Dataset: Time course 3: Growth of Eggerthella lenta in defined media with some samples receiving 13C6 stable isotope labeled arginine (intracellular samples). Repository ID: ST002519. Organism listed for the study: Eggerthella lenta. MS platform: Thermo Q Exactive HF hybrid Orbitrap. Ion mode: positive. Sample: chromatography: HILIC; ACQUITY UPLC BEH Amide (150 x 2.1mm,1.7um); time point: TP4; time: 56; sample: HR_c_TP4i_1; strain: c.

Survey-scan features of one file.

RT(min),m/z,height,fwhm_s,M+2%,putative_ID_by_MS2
2.69,146.9804,4.5e6,39,-,
2.69,87.0918,9.0e5,9,-,C4H11N2+
2.70,144.9823,1.0e7,28,-,
2.70,113.9638,2.9e6,8,-,
2.70,61.0398,1.1e6,5,-,
2.73,75.0999,6.7e5,6,-,
2.78,113.9638,2.3e6,3,-,
2.81,141.9587,2.4e7,6,-,
2.81,113.9638,2.6e6,3,-,
2.83,158.0272,5.8e6,5,-,
2.83,98.5121,7.0e5,2,-,
2.91,158.0272,5.8e6,4,-,
2.91,329.3166,1.1e6,5,-,
2.97,141.9587,2.4e7,15,-,
2.97,118.0652,4.0e6,53,-,
2.97,113.9638,2.6e6,13,-,
2.97,103.9556,9.8e5,49,-,
3.00,98.5121,8.8e5,16,-,
3.01,72.0808,8.8e5,4,-,
3.04,72.0810,7.3e5,5,-,
3.10,113.9638,2.6e6,5,-,
3.14,158.0271,5.9e6,15,-,
3.17,301.2852,2.7e6,5,2,
3.17,113.9638,2.4e6,2,-,
3.17,87.0918,9.5e5,33,-,
3.18,98.5121,8.2e5,15,-,
3.22,138.0915,1.3e7,14,-,C8H12NO+
3.23,141.9587,2.3e7,10,-,
3.23,144.9823,9.1e6,10,-,
3.24,72.0809,8.1e5,27,-,
3.27,158.0272,5.4e6,3,-,
3.34,158.0272,5.9e6,5,-,
3.35,141.9587,2.1e7,11,-,
3.39,98.5122,7.9e5,3,-,
3.40,102.1278,2.1e6,8,-,C6H16N+
3.42,158.0271,5.1e6,5,-,
3.44,139.0504,2.2e6,7,-,C6H7N2O2+
3.49,87.0918,8.9e5,19,-,
3.55,158.0271,5.7e6,12,-,
3.62,88.1121,6.8e5,7,-,
3.64,156.1385,7.9e5,9,-,
3.68,196.1698,3.1e7,349,-,C12H22NO+
3.68,116.0707,7.8e5,77,-,
3.71,118.1227,1.1e6,2,-,C6H16NO+
3.76,141.9587,2.0e7,10,-,
3.76,144.9823,7.2e6,10,-,
3.76,158.0271,5.9e6,9,-,
3.76,113.9638,2.5e6,22,-,
3.76,199.1887,1.6e6,348,-,
3.76,103.9556,7.7e5,31,-,
3.77,72.0809,8.2e5,7,-,
3.80,118.1227,9.5e6,7,-,C6H16NO+
3.80,113.9638,2.5e6,5,-,
3.84,87.0918,8.6e5,16,-,C4H11N2+
3.84,142.0864,6.9e5,230,-,
3.89,113.9638,2.0e6,3,-,
3.94,141.9587,2.0e7,6,-,
3.94,144.9823,6.6e6,6,-,
3.94,158.0271,5.5e6,6,-,
3.94,97.9689,4.2e6,7,-,
3.94,113.9638,2.2e6,5,-,
4.01,113.9638,2.0e6,2,-,
4.01,141.9587,1.8e7,3,-,
4.06,141.9587,2.1e7,4,-,
4.06,144.9823,6.6e6,10,-,
4.06,146.9805,2.9e6,78,-,
4.12,158.1177,2.0e6,262,-,C8H16NO2+
4.13,141.9587,2.2e7,3,-,
4.13,158.0272,6.4e6,15,-,
4.13,97.9689,4.9e6,10,-,
4.13,118.0652,4.1e6,10,-,
4.13,113.9638,2.5e6,8,-,
4.13,75.0998,9.3e5,4,-,
4.13,87.0918,8.7e5,11,-,
4.16,87.0918,8.6e5,4,-,
4.18,239.1757,9.0e5,12,-,C13H23N2O2+
4.19,75.0999,8.5e5,13,-,
4.25,87.0918,9.7e5,5,-,C4H11N2+
4.28,141.9587,2.5e7,3,-,
4.28,97.9689,5.1e6,3,-,
4.29,144.9823,5.2e6,4,-,
4.31,97.9689,5.7e6,5,-,
4.31,118.0652,3.8e6,12,-,
4.35,87.0918,9.8e5,5,-,C4H11N2+
4.41,158.0272,6.0e6,14,-,
4.42,141.9588,2.9e7,5,-,
4.42,97.9689,6.5e6,6,-,
4.46,113.9638,3.4e6,10,-,
4.46,87.0918,9.8e5,6,-,
4.48,138.9955,3.2e6,66,-,
4.51,141.9587,3.1e7,6,-,
4.51,97.9689,6.8e6,6,-,
4.51,144.9823,5.8e6,14,-,
4.51,113.9638,3.5e6,7,-,
4.56,98.5121,8.9e5,37,-,
4.56,72.0809,8.0e5,46,-,
4.62,141.9587,3.1e7,6,-,
4.62,87.0918,1.1e6,16,-,
4.62,105.0700,8.6e5,7,-,
4.63,98.5123,9.0e5,3,-,
4.68,141.9587,3.4e7,4,-,
4.68,97.9689,7.5e6,8,-,
4.68,158.0272,6.2e6,14,-,
4.68,118.0652,4.2e6,29,-,
4.68,113.9638,3.7e6,6,-,
4.68,328.9157,2.1e6,59,-,
4.68,72.9372,8.4e5,52,-,
4.74,118.1227,1.6e6,5,-,
4.76,141.9587,3.3e7,7,-,
4.76,97.9689,6.9e6,37,-,
4.76,144.9823,5.4e6,7,-,
4.76,287.8891,4.6e6,53,-,
4.76,305.8996,8.4e5,60,-,
4.77,114.0663,1.3e6,3,-,
4.80,98.5121,1.5e6,2,-,
4.84,113.9638,3.6e6,3,-,
4.88,100.1121,7.6e5,2,-,
4.92,100.1122,9.7e6,2,-,C6H14N+
4.92,98.5121,2.0e6,8,-,
4.93,141.9587,3.1e7,15,-,
4.93,158.0271,6.4e6,11,-,
4.93,113.9638,3.6e6,3,-,
4.93,72.0809,7.8e5,26,-,
4.93,132.1021,2.5e6,51,-,
4.95,110.0201,8.1e5,12,-,
4.96,100.1121,2.0e7,4,-,C6H14N+
4.96,101.1155,1.3e6,4,-,
4.98,98.5121,2.2e6,8,-,
4.98,171.1493,1.1e6,38,-,C9H19N2O+
5.04,158.0271,6.2e6,7,-,
5.05,113.9638,3.4e6,14,-,
5.05,89.0420,2.1e6,3,4,C4H9S+
5.05,106.0686,1.4e6,4,-,
5.08,98.5121,2.3e6,4,-,
5.10,104.1071,4.5e6,5,-,C5H14NO [M]+
5.10,75.0998,8.0e5,4,-,
5.14,60.0446,8.1e5,75,-,
5.14,75.0999,7.4e5,3,-,
5.15,100.0758,2.8e6,46,-,
5.15,146.1177,1.7e6,4,-,
5.15,110.0201,9.7e5,15,-,
5.16,118.0652,4.1e6,6,-,
5.17,141.9587,2.3e7,7,-,
5.17,158.0271,6.6e6,7,-,
5.17,124.0871,9.8e5,51,-,C6H10N3+
5.18,302.1964,1.3e6,4,-,
5.25,118.0652,4.2e6,3,-,
5.25,158.1541,1.4e6,5,-,
5.25,75.0999,6.8e5,2,-,
5.26,116.0707,9.7e5,60,-,C5H9NO2 [M+H]+
5.27,87.0918,1.3e6,33,-,C4H11N2+
5.29,77.0389,6.9e5,22,-,
5.30,118.0652,4.1e6,6,-,
5.32,158.0272,6.6e6,10,-,
5.39,98.5121,1.7e6,18,-,
5.39,202.1804,5.3e6,3,-,4-Hydroxy-1-(2-hydroxyethyl)-2;2;6;6-tetramethylpiperidine; C11H23NO2 [M+H]+
5.39,118.0652,4.1e6,9,-,
5.39,113.9638,2.2e6,7,-,
5.39,87.0918,1.4e6,11,-,C4H11N2+
5.46,113.9638,2.0e6,2,-,
5.47,158.0271,6.4e6,23,-,
5.47,77.0390,6.7e5,17,-,
5.49,113.9638,1.8e6,8,-,
5.50,228.1053,6.7e5,6,-,
5.51,87.0918,1.4e6,9,-,C4H11N2+
5.51,121.0649,1.1e6,3,-,C8H9O+
5.58,72.0809,8.0e5,18,-,
5.61,113.9638,1.5e6,10,-,
5.64,88.0758,1.1e6,5,-,C4H10NO+
5.65,74.0787,1.1e6,2,-,
5.66,135.1144,1.2e7,5,-,
5.66,117.1039,1.3e6,4,-,
5.66,199.1809,7.6e5,5,-,
5.69,87.0918,1.7e6,9,-,C4H11N2+
5.70,185.1651,1.8e6,3,-,C10H21N2O+
5.70,72.0809,7.0e5,3,-,
5.72,87.0918,1.7e6,4,-,C4H11N2+
5.78,113.9638,1.1e6,9,-,
5.78,77.0389,7.4e5,7,-,
5.80,134.1177,2.6e6,5,-,C6H16NO2+
5.81,141.9587,9.0e6,20,-,
5.86,72.0809,7.4e5,10,-,
5.96,72.0809,7.1e5,5,-,
5.97,113.9638,8.2e5,16,-,
5.97,77.0389,6.7e5,5,-,
5.98,158.0271,6.7e6,5,-,
6.03,158.0271,6.7e6,17,-,
6.08,118.0652,4.0e6,23,-,
6.08,72.0809,6.9e5,4,-,
6.09,97.9688,1.1e6,15,-,
6.17,243.1832,1.4e6,3,-,
6.18,120.0954,1.5e6,3,-,
6.18,221.1700,9.1e5,4,-,
6.19,61.0592,2.6e6,2,-,
6.21,60.0558,2.6e6,3,-,
6.22,61.0592,4.5e6,3,-,
6.22,72.0809,7.2e5,6,-,
6.24,72.0809,6.8e5,4,-,
6.25,75.0998,6.7e5,5,-,
6.27,76.0757,8.2e5,2,-,
